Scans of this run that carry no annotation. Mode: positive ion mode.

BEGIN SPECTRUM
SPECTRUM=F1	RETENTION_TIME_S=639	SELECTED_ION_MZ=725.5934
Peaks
87.044(3), 685.438(25), 686.444(11), 706.149(6), 706.482(6), 706.818(5)
723.503(5), 723.567(3), 723.846(3), 725.591(100)
END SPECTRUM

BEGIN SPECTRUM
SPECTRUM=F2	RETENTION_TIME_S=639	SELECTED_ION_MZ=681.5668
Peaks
337.103(51), 338.107(8), 365.136(100), 366.138(22), 367.144(7), 551.328(6)
663.459(15), 678.404(8), 678.517(7), 681.563(91)
END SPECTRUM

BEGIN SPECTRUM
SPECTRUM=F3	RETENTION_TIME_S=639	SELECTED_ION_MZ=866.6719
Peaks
117.093(7), 173.120(5), 175.130(5), 812.559(5), 862.271(6), 862.592(7)
863.570(15), 863.684(8), 864.594(15), 866.670(100)
END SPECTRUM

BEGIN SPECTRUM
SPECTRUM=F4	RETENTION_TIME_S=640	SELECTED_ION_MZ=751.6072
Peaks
283.265(6), 706.119(7), 706.496(6), 747.486(11), 748.507(21), 749.027(11)
749.504(14), 749.628(10), 749.861(9), 751.609(100)
END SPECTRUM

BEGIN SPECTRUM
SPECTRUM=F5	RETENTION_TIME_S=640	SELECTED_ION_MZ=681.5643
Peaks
337.105(48), 338.108(12), 365.134(86), 366.139(21), 551.335(4), 663.459(7)
664.452(4), 678.428(6), 679.401(5), 681.561(100)
END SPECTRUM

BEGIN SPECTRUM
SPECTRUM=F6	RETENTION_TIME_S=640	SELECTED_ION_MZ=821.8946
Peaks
87.042(10), 335.194(6), 802.893(35), 803.059(8), 803.221(25), 803.555(14)
819.622(7), 819.908(17), 820.222(6), 821.888(100)
END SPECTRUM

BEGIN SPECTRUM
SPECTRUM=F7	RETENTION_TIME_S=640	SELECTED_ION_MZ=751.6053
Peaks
309.274(6), 706.497(6), 706.827(8), 748.509(9), 748.834(9), 749.430(6)
749.533(12), 749.597(10), 749.830(8), 751.606(100)
END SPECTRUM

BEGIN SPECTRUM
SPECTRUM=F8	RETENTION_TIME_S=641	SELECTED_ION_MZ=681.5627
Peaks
337.104(50), 338.109(7), 365.136(89), 366.143(16), 367.139(4), 495.268(9)
663.450(4), 678.410(8), 681.564(100)
END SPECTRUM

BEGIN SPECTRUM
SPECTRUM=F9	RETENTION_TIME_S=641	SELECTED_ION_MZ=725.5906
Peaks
87.042(3), 685.434(26), 686.439(18), 706.151(12), 706.487(8), 706.821(7)
707.149(4), 723.165(5), 723.836(4), 725.590(100)
END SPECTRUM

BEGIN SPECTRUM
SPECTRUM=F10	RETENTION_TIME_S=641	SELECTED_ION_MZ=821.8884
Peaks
87.042(14), 329.200(11), 802.880(24), 803.224(35), 803.556(39), 803.893(18)
819.608(14), 819.900(20), 820.235(32), 821.888(100)
END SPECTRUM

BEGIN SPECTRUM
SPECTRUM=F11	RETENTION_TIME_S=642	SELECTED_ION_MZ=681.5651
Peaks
337.106(28), 338.109(9), 365.135(74), 366.138(14), 663.453(9), 664.455(4)
678.408(5), 679.456(5), 679.566(4), 681.565(100)
END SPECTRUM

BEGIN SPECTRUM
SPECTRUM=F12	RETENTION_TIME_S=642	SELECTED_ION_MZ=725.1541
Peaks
87.045(8), 117.091(12), 685.432(80), 686.444(31), 706.150(25), 706.489(19)
706.821(12), 723.177(11), 723.508(27), 725.155(100)
END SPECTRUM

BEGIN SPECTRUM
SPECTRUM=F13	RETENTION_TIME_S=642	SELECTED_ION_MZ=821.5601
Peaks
87.042(15), 200.122(18), 341.193(13), 802.886(45), 803.222(30), 803.564(19)
818.594(16), 819.246(19), 819.902(22), 821.550(100)
END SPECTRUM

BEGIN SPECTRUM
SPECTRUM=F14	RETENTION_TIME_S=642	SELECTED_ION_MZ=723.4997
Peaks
81.027(17), 87.042(21), 283.262(75), 685.434(100), 686.434(38), 706.154(17)
720.612(28), 721.508(41), 721.641(23), 723.495(39)
END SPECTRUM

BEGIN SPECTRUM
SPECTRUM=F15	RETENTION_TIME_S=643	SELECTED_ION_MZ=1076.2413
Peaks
87.043(7), 117.092(4), 157.123(3), 1048.736(4), 1052.720(4), 1053.210(4)
1073.260(18), 1073.748(14), 1074.249(8), 1076.228(100)
END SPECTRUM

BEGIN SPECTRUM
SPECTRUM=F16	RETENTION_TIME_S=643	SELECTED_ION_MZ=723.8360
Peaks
87.042(26), 233.174(13), 283.269(30), 685.438(100), 686.440(44), 706.153(17)
706.497(23), 720.625(22), 721.507(18), 723.846(21)
END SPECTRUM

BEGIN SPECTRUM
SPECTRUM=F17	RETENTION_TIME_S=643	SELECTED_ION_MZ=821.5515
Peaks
87.043(24), 619.407(12), 685.435(15), 802.887(40), 803.223(66), 803.557(18)
817.656(16), 818.587(18), 819.906(35), 821.557(100)
END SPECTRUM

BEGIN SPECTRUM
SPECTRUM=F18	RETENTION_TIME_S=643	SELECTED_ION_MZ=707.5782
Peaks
365.135(100), 366.138(24), 438.293(22), 447.291(20), 704.502(28), 704.834(26)
705.169(26), 705.455(20), 705.804(43), 707.581(59)
END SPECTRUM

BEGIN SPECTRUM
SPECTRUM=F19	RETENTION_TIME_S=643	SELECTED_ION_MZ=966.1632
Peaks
921.605(15), 942.662(14), 943.162(32), 961.651(17), 962.150(13), 962.676(21)
963.186(28), 963.653(27), 964.174(19), 966.160(100)
END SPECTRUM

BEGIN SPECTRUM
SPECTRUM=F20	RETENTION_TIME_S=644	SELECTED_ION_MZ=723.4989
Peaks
87.043(25), 283.261(51), 685.436(100), 686.437(27), 719.996(18), 720.633(27)
721.504(24), 721.635(23), 721.852(19), 723.493(40)
END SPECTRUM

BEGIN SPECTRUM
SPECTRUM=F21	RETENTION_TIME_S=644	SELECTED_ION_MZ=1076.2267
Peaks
87.042(10), 99.079(4), 803.248(4), 1047.719(5), 1048.746(4), 1053.213(5)
1073.249(17), 1073.754(30), 1074.259(9), 1076.230(100)
END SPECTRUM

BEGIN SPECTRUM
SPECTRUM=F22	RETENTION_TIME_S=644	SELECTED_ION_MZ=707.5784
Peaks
305.875(16), 365.134(100), 366.140(19), 438.291(16), 467.306(20), 679.465(17)
704.492(25), 705.468(45), 705.799(30), 707.579(66)
END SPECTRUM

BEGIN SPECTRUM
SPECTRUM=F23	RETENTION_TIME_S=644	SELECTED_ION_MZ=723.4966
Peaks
87.041(26), 117.090(12), 283.262(46), 284.264(13), 685.438(100), 686.449(20)
720.633(31), 721.506(21), 721.634(30), 723.500(45)
END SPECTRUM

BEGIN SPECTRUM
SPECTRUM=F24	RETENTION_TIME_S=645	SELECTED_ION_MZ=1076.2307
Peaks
87.042(9), 200.118(4), 313.201(4), 319.207(4), 1048.248(4), 1053.224(8)
1073.246(12), 1073.745(19), 1074.253(8), 1076.226(100)
END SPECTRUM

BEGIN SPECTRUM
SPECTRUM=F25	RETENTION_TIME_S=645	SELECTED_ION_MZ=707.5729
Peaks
117.088(16), 267.178(13), 365.136(100), 389.247(13), 704.490(20), 704.831(21)
705.175(15), 705.475(22), 705.800(18), 707.581(73)
END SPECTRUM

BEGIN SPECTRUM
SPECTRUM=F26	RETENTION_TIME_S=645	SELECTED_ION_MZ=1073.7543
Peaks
87.044(57), 99.079(21), 117.094(26), 185.119(19), 203.129(25), 1048.748(26)
1052.719(42), 1053.230(25), 1053.720(19), 1073.761(100)
END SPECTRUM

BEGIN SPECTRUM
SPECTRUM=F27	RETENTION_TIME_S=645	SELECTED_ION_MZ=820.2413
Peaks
87.047(38), 159.134(46), 802.888(59), 803.218(39), 816.062(71), 816.537(64)
817.553(57), 818.250(47), 818.525(45), 820.235(100)
END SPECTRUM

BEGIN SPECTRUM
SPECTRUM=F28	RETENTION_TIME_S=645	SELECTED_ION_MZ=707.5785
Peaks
365.136(100), 447.290(15), 467.314(13), 563.372(17), 704.480(25), 704.834(13)
705.160(15), 705.485(13), 705.809(19), 707.576(85)
END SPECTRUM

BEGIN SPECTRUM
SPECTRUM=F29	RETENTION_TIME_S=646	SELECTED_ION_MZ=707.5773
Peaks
244.164(17), 365.136(93), 366.141(34), 409.272(18), 496.833(16), 679.462(16)
704.490(22), 704.860(15), 705.477(31), 707.578(100)
END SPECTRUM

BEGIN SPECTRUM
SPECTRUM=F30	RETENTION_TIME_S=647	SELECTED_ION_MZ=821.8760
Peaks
117.092(36), 757.547(33), 802.900(96), 803.218(74), 803.578(72), 806.563(27)
818.250(50), 818.580(29), 819.922(56), 820.243(100)
END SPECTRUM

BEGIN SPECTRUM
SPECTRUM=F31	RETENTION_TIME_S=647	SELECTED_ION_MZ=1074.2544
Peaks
87.042(55), 261.173(31), 707.475(26), 1052.731(77), 1053.224(29), 1053.737(25)
1071.268(33), 1071.767(33), 1072.319(30), 1074.266(100)
END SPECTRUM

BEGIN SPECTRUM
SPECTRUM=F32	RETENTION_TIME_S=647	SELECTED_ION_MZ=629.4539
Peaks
233.076(93), 233.163(15), 233.233(10), 283.231(11), 283.264(15), 371.244(11)
626.305(10), 626.471(15), 626.538(18), 629.456(100)
END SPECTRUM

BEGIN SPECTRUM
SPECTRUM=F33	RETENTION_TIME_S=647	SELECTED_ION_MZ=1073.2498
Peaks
87.043(18), 97.063(16), 117.088(27), 256.145(13), 531.321(12), 1027.702(16)
1053.227(21), 1053.739(35), 1071.285(21), 1073.250(100)
END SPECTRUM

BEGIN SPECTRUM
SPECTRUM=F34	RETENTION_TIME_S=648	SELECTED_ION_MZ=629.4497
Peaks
117.089(10), 137.098(11), 233.075(85), 283.263(53), 357.998(11), 409.264(10)
414.871(11), 626.323(14), 626.978(12), 629.456(100)
END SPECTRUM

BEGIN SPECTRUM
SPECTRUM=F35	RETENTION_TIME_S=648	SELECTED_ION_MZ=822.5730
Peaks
87.043(32), 802.895(21), 803.230(32), 803.556(17), 819.897(25), 820.243(49)
820.567(13), 820.894(17), 821.055(15), 822.566(100)
END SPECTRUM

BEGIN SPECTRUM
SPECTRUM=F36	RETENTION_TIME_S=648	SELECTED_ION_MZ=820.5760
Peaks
117.090(58), 283.261(63), 583.390(55), 802.904(60), 803.217(100), 803.553(98)
816.576(66), 817.580(76), 818.569(62), 820.588(97)
END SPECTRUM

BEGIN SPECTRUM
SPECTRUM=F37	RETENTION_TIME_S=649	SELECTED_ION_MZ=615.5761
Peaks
81.073(6), 87.043(7), 219.057(7), 559.534(4), 611.877(5), 612.923(5)
613.277(5), 613.333(9), 613.423(5), 615.581(100)
END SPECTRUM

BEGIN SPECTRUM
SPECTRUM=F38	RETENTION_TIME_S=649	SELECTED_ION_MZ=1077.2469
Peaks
87.044(5), 228.962(4), 1053.722(4), 1073.261(11), 1073.739(11), 1074.276(16)
1074.766(11), 1075.258(8), 1075.723(82), 1077.244(100)
END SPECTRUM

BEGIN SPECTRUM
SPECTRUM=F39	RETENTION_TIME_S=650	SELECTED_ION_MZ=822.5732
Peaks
87.042(14), 802.881(17), 803.230(11), 803.566(16), 819.894(15), 820.229(12)
820.558(20), 820.895(23), 821.059(13), 822.566(100)
END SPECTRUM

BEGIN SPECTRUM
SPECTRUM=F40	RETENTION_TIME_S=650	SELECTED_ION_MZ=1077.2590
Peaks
87.043(17), 99.080(5), 186.123(4), 1073.252(8), 1073.758(8), 1074.260(16)
1074.775(12), 1075.278(13), 1075.727(79), 1077.254(100)
END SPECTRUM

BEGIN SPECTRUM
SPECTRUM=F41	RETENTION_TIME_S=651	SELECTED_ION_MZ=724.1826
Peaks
81.031(22), 117.089(20), 157.122(19), 215.148(25), 283.262(47), 685.437(100)
686.436(42), 721.507(43), 722.514(21), 724.180(64)
END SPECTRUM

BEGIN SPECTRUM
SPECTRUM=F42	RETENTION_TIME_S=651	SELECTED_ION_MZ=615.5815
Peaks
87.044(3), 296.181(2), 341.216(3), 389.224(2), 573.371(2), 612.378(3)
612.410(5), 613.330(4), 613.477(3), 615.583(100)
END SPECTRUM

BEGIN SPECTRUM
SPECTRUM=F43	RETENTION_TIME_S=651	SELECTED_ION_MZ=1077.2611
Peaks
621.424(5), 1053.230(7), 1073.248(9), 1073.752(11), 1074.268(15), 1074.765(13)
1075.270(5), 1075.628(4), 1075.726(63), 1077.252(100)
END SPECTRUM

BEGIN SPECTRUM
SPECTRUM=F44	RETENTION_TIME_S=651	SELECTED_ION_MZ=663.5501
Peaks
302.205(11), 311.296(24), 383.140(18), 439.206(24), 495.272(12), 660.424(15)
660.611(12), 661.456(72), 661.955(24), 663.555(100)
END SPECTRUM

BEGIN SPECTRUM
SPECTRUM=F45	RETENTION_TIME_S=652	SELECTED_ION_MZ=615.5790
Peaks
87.036(2), 567.302(1), 611.890(2), 612.413(7), 612.912(3), 613.278(1)
613.339(3), 613.523(1), 613.565(1), 615.581(100)
END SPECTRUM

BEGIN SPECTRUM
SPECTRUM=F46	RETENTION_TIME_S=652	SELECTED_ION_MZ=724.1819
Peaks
87.045(25), 99.081(19), 117.089(42), 283.266(20), 380.243(22), 389.250(20)
563.374(19), 685.441(100), 721.504(24), 724.175(49)
END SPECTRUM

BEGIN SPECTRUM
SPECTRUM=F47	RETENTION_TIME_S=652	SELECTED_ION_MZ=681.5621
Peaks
337.102(38), 338.106(5), 365.136(46), 366.139(8), 367.141(3), 495.266(4)
663.461(4), 678.421(7), 679.417(4), 681.564(100)
END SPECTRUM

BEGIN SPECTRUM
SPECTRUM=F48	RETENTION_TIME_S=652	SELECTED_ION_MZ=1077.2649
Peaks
87.042(6), 505.323(3), 1027.731(3), 1073.240(4), 1073.762(4), 1074.262(10)
1074.780(13), 1075.285(3), 1075.734(39), 1077.254(100)
END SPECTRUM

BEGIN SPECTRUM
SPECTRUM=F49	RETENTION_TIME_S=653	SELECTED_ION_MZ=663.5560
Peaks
101.071(9), 283.262(11), 311.303(9), 447.310(11), 661.412(9), 661.454(29)
661.542(16), 661.795(10), 661.964(16), 663.554(100)
END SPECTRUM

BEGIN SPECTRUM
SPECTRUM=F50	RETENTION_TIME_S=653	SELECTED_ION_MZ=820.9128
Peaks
175.129(43), 525.344(45), 615.579(49), 621.422(54), 802.883(84), 803.231(55)
803.552(80), 817.069(80), 817.578(52), 820.916(100)
END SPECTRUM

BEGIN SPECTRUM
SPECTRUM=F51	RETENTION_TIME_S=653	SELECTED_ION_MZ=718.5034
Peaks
87.042(32), 117.089(28), 157.101(29), 244.167(35), 283.264(100), 389.254(26)
447.289(44), 467.307(31), 505.337(42), 621.416(26)
END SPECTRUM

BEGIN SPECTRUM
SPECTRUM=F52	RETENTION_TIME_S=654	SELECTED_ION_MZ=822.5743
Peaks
680.462(7), 802.868(10), 803.219(13), 819.647(11), 819.894(17), 820.230(29)
820.574(34), 820.915(26), 821.051(9), 822.565(100)
END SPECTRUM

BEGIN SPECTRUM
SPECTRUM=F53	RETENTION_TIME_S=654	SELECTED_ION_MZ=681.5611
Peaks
337.105(29), 338.106(6), 365.135(62), 366.142(14), 551.328(6), 663.456(4)
664.457(4), 678.414(7), 679.461(6), 681.567(100)
END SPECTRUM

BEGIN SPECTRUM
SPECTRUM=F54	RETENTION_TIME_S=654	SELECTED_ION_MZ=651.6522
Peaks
337.104(100), 338.105(20), 339.112(4), 648.109(11), 648.448(18), 648.781(9)
651.661(5)
END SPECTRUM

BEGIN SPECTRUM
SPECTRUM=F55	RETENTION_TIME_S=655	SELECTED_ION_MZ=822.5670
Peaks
244.170(8), 409.262(9), 802.875(10), 803.233(10), 819.565(8), 820.243(10)
820.583(21), 820.914(23), 821.062(7), 822.568(100)
END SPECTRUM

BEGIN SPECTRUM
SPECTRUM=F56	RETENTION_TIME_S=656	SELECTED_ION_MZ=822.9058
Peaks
87.043(6), 313.201(9), 467.317(7), 802.884(9), 819.889(8), 820.231(11)
820.573(20), 820.918(13), 821.259(14), 822.907(100)
END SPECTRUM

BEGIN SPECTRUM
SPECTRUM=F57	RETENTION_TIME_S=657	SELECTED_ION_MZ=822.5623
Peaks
117.087(4), 496.336(4), 615.577(5), 803.218(8), 819.908(4), 820.230(9)
820.576(13), 820.916(13), 821.053(6), 822.569(100)
END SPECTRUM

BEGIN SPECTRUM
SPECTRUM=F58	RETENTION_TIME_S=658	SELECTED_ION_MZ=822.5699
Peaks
117.088(5), 389.253(5), 467.299(6), 505.338(4), 725.826(4), 815.248(6)
815.575(5), 820.578(17), 820.909(24), 822.569(100)
END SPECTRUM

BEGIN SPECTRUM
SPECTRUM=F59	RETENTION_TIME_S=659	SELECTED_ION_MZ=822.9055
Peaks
525.354(5), 612.418(8), 615.583(6), 795.548(5), 819.593(6), 820.220(7)
820.567(7), 820.913(9), 821.257(12), 822.902(100)
END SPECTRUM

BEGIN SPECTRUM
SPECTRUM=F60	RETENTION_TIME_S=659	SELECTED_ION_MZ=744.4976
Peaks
87.043(24), 200.119(12), 725.501(33), 725.827(44), 726.164(19), 741.594(6)
742.464(11), 742.519(30), 742.845(16), 744.495(100)
END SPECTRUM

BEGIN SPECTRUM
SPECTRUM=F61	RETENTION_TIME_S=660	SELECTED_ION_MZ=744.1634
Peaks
87.042(24), 725.500(16), 725.833(32), 726.170(8), 726.508(8), 740.608(7)
741.506(9), 741.594(8), 742.512(29), 744.163(100)
END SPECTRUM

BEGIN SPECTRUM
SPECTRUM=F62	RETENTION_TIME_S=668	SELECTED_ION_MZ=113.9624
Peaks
90.946(77), 99.006(6), 100.941(15), 108.957(16), 113.962(100)
END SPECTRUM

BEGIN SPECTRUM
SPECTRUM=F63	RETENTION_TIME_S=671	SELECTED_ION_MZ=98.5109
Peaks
77.996(12), 84.951(7), 87.004(100), 88.003(20), 90.948(11), 92.949(5)
96.007(62), 97.009(31)
END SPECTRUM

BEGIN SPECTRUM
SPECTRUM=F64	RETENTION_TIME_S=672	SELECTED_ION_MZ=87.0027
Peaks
77.996(7), 82.994(6), 87.002(100)
END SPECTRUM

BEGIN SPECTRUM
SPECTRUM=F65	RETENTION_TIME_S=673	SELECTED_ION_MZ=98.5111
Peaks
77.984(8), 77.998(11), 86.005(10), 86.882(6), 87.003(100), 87.062(5)
90.944(11), 96.007(42), 96.028(5), 97.008(15)
END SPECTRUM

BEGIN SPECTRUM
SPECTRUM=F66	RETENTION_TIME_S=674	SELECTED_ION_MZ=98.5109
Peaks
77.997(6), 80.973(7), 86.006(12), 87.003(100), 87.025(5), 90.942(4)
96.008(74), 97.008(11)
END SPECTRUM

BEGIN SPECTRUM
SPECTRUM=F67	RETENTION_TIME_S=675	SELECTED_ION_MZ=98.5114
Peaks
77.999(5), 80.971(11), 86.877(7), 87.003(100), 87.028(5), 87.994(6)
90.945(7), 96.008(89), 97.005(5)
END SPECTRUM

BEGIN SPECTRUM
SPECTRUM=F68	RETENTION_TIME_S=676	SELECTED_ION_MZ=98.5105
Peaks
77.997(13), 80.971(13), 87.003(100), 88.005(14), 90.946(17), 96.008(42)
97.009(18)
END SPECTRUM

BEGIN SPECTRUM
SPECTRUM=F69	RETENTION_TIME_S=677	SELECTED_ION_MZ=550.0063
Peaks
115.957(42), 133.969(37), 151.979(19), 401.778(10), 465.438(10), 525.985(16)
526.990(100), 527.500(28), 527.994(16), 536.991(14)
END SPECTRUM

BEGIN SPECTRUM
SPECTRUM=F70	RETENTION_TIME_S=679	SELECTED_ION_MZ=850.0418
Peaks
319.931(8), 436.937(8), 451.971(7), 563.974(7), 675.981(8), 758.651(7)
799.618(8), 807.922(7), 808.002(100), 809.000(19)
END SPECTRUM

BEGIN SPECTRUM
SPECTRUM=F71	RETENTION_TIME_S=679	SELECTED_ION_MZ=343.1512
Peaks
105.032(20), 163.075(100), 164.077(22)
END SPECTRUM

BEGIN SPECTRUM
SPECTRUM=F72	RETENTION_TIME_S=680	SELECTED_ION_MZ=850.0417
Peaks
149.063(10), 245.933(11), 451.973(6), 563.965(7), 609.939(8), 675.977(15)
695.990(6), 808.003(100), 808.992(20), 835.010(6)
END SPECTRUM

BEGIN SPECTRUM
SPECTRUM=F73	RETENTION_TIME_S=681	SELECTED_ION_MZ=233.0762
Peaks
105.030(9), 168.994(7), 170.912(14), 188.924(8), 193.930(23), 209.941(5)
211.940(34), 215.018(8), 216.021(6), 233.078(100)
END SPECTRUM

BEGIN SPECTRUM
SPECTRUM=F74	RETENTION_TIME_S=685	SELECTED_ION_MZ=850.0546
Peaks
278.977(7), 299.934(11), 411.944(8), 543.947(6), 563.970(6), 675.975(10)
693.992(7), 808.006(100), 809.002(14), 850.046(23)
END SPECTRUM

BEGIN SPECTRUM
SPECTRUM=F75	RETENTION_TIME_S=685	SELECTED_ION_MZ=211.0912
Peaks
105.033(27), 149.058(100), 150.062(10), 193.932(5)
END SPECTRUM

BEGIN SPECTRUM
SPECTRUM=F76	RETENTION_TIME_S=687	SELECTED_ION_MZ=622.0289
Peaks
186.970(6), 254.924(6), 274.936(6), 332.851(11), 398.158(7), 454.759(6)
507.712(7), 540.010(10), 558.029(7), 622.028(100)
END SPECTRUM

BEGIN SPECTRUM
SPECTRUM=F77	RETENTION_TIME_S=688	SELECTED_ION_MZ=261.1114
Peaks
118.939(5), 155.973(6), 160.943(12), 179.005(10), 191.141(7), 197.010(15)
221.948(12), 237.989(7), 256.939(9), 261.108(100)
END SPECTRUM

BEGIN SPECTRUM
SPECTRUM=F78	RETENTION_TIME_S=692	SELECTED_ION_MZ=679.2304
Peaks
337.103(43), 338.116(7), 358.828(7), 365.135(100), 366.135(20), 367.149(9)
400.752(8), 579.813(11), 602.904(7), 626.848(11)
END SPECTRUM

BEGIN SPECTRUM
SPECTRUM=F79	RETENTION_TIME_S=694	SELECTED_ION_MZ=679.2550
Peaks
85.102(8), 163.076(17), 337.106(53), 338.097(12), 365.130(100), 366.140(24)
434.778(8), 442.897(10), 611.228(10), 658.544(13)
END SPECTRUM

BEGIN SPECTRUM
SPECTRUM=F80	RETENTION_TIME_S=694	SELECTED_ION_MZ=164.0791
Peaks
105.032(100), 106.036(7), 124.093(7), 125.994(15), 135.943(7), 137.984(9)
139.983(13), 145.013(7), 159.963(8), 164.082(19)
END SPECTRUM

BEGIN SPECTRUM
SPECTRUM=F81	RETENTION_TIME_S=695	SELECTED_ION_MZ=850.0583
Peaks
82.065(8), 274.991(6), 453.934(7), 471.965(6), 479.997(7), 675.981(19)
693.973(9), 808.000(100), 808.075(8), 809.002(8)
END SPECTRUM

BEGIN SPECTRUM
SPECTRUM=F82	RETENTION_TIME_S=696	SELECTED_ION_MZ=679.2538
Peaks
233.062(4), 257.138(5), 337.104(57), 338.108(14), 365.133(100), 366.133(12)
367.136(6), 494.418(4), 551.947(4), 627.263(6)
END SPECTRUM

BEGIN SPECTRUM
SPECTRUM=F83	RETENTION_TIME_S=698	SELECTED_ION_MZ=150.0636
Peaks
77.039(7), 88.005(5), 93.904(7), 95.050(10), 105.033(100), 106.028(7)
128.966(6), 130.967(5), 148.120(6), 150.063(63)
END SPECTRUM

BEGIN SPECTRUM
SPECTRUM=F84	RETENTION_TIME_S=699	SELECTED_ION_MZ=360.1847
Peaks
105.031(20), 163.075(100), 164.079(14), 311.379(4), 314.874(8), 332.889(11)
337.874(6)
END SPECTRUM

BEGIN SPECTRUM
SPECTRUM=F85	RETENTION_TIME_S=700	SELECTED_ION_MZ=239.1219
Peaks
105.032(30), 139.089(6), 163.074(100), 178.950(9), 188.924(7), 205.000(6)
211.907(7), 211.939(20), 216.929(7), 233.921(13)
END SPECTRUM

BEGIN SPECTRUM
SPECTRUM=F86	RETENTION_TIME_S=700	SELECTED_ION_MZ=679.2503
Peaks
337.103(88), 338.105(14), 365.132(100), 366.140(24), 391.792(8), 467.956(8)
469.175(9), 549.036(8), 561.217(10), 636.608(9)
END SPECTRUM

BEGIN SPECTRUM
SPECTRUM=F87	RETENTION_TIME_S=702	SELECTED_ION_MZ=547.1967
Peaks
115.959(13), 133.972(15), 233.080(24), 337.103(100), 338.100(18), 433.932(13)
451.049(11), 526.499(14), 526.986(23), 527.495(14)
END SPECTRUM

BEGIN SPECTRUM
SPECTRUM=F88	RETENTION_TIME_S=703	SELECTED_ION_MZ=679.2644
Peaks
291.020(8), 337.105(85), 338.111(24), 365.135(100), 366.143(34), 420.800(7)
498.719(8), 523.198(7), 571.928(10), 651.997(10)
END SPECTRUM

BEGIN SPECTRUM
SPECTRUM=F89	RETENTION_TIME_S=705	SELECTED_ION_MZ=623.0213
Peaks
125.040(35), 212.917(34), 243.937(100), 337.101(34), 373.958(67), 464.525(41)
530.960(41), 540.024(34), 558.017(51), 602.702(42)
END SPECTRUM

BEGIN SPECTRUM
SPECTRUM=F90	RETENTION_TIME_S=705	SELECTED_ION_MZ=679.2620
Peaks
149.059(14), 337.106(78), 338.109(8), 365.000(7), 365.137(100), 366.135(54)
380.847(8), 524.376(9), 543.841(13), 613.818(9)
END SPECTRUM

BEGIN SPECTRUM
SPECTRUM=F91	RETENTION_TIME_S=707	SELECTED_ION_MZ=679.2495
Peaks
149.057(11), 337.105(37), 338.102(17), 339.091(6), 365.138(100), 366.141(20)
436.902(6), 481.079(6), 549.132(7), 611.275(8)
END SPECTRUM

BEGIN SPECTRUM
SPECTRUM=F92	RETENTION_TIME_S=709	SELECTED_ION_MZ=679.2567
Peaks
337.105(81), 338.109(18), 362.326(8), 365.135(100), 367.143(13), 372.925(11)
377.219(8), 478.798(10), 495.744(9), 579.888(8)
END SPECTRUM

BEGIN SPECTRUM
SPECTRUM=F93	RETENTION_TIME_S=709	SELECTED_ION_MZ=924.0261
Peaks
247.931(4), 677.975(10), 789.991(12), 922.010(100)
END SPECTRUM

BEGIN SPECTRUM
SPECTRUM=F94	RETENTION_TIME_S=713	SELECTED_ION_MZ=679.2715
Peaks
150.064(6), 246.887(5), 303.774(4), 314.881(5), 337.102(40), 338.104(4)
339.108(6), 365.136(100), 366.137(18), 597.942(6)
END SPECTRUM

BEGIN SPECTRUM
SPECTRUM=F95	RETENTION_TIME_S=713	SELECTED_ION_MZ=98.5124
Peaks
87.002(100), 96.008(95), 97.011(12)
END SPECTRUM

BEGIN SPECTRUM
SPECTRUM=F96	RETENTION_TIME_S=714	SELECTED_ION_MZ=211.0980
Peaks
105.032(32), 149.059(100), 150.061(14), 162.010(4), 186.950(4)
END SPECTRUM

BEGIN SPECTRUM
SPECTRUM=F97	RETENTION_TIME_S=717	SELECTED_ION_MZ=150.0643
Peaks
77.033(5), 105.032(100), 106.037(4), 131.999(4), 150.061(54)
END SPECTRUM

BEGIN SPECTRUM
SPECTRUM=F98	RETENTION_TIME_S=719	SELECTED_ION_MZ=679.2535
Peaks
223.064(7), 337.100(41), 338.107(27), 365.092(6), 365.134(100), 366.048(6)
366.138(34), 399.053(5), 540.726(6), 600.934(8)
END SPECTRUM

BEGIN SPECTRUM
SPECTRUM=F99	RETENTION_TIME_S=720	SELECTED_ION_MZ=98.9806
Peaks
87.004(20), 96.012(5), 97.012(6), 98.983(100)
END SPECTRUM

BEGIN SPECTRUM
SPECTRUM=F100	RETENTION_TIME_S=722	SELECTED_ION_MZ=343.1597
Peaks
105.032(36), 149.058(9), 163.075(100), 164.076(17)
END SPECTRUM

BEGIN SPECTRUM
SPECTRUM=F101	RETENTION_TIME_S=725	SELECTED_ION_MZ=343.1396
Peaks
105.033(24), 163.074(100), 164.079(15)
END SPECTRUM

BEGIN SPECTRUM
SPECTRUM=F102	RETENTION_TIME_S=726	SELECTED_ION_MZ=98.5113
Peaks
77.998(22), 80.970(21), 87.003(100), 88.021(22), 95.007(19), 96.006(81)
END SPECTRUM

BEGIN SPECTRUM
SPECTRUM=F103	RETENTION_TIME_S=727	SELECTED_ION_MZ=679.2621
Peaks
149.062(9), 337.098(45), 338.100(8), 365.091(8), 365.131(100), 366.139(37)
367.128(7), 382.985(6), 462.773(9), 519.243(7)
END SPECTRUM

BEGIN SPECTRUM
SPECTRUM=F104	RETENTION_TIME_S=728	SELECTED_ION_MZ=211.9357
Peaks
105.032(30), 149.058(100), 150.063(13)
END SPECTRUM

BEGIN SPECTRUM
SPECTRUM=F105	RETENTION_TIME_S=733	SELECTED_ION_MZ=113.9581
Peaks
90.946(100), 91.945(5), 99.958(6), 100.941(16), 107.965(7), 108.957(13)
END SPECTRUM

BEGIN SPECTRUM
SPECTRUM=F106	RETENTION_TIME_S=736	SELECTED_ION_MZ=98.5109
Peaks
77.015(21), 78.001(15), 79.016(13), 86.927(21), 87.003(100), 95.010(9)
96.009(52)
END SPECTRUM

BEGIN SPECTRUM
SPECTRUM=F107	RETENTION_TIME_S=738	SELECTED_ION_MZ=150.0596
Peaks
90.017(5), 96.920(4), 105.032(100), 106.035(14), 122.015(5), 128.948(7)
131.999(15), 150.062(55)
END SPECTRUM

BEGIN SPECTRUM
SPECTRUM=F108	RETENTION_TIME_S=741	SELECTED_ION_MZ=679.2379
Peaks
337.102(59), 338.106(17), 364.161(6), 365.136(100), 365.201(5), 366.142(28)
367.142(7), 386.817(5), 493.092(5), 517.489(7)
END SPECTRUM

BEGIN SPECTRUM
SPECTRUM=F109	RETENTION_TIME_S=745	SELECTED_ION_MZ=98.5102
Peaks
80.974(11), 87.002(74), 94.998(11), 96.008(100)
END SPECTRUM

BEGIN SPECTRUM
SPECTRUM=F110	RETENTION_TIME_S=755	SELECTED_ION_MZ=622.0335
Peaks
149.057(11), 248.915(7), 286.069(8), 337.101(11), 393.977(11), 408.293(7)
530.596(8), 532.666(7), 620.076(8), 622.028(100)
END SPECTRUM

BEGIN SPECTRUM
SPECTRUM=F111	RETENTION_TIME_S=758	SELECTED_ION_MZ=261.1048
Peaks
97.099(9), 109.098(7), 126.100(7), 154.935(5), 183.132(7), 190.989(6)
197.916(6), 226.884(9), 254.846(9), 261.108(100)
END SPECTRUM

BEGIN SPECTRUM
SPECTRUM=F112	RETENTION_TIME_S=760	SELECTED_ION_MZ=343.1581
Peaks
105.033(72), 149.056(11), 163.074(100), 164.079(12)
END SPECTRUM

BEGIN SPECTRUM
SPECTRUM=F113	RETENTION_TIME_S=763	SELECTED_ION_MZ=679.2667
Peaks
178.999(6), 243.097(5), 244.103(6), 337.101(55), 338.105(11), 365.133(100)
366.149(23), 438.496(5), 566.375(6), 646.563(7)
END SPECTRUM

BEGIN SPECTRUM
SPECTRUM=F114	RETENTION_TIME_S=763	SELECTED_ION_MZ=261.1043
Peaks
81.069(100), 95.048(79), 136.929(97), 155.061(97), 199.006(83), 210.901(97)
241.050(100), 252.079(76), 254.927(76), 254.965(79)
END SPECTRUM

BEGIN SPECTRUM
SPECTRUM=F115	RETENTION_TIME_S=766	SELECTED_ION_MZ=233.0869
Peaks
105.027(36), 188.918(40), 191.999(41), 197.012(100), 209.077(44), 210.069(41)
211.934(41), 215.021(63), 218.068(32), 219.875(37)
END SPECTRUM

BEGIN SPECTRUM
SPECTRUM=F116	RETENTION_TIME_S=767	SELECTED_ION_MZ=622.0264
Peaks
163.076(6), 245.879(6), 268.916(7), 393.976(11), 405.024(8), 440.755(6)
475.993(9), 485.319(6), 540.004(9), 622.026(100)
END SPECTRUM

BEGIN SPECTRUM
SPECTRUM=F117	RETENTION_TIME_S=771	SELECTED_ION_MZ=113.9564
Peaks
89.997(7), 90.946(100), 100.007(9), 100.943(36), 108.957(17)
END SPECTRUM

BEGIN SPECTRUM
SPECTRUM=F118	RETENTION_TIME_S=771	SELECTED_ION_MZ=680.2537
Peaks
219.059(4), 337.105(86), 365.134(100), 366.049(5), 366.137(25), 367.143(5)
472.805(4), 522.164(5), 540.124(5), 615.003(4)
END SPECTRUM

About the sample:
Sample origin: Homo sapiens
Mass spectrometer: maXis
Preparation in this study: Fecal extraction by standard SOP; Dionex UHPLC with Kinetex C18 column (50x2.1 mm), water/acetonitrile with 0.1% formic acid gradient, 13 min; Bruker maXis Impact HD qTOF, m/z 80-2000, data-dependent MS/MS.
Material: feces
Dataset: Danone fermentation study
Keywords: fecal, fermentation, fermented foods
MassIVE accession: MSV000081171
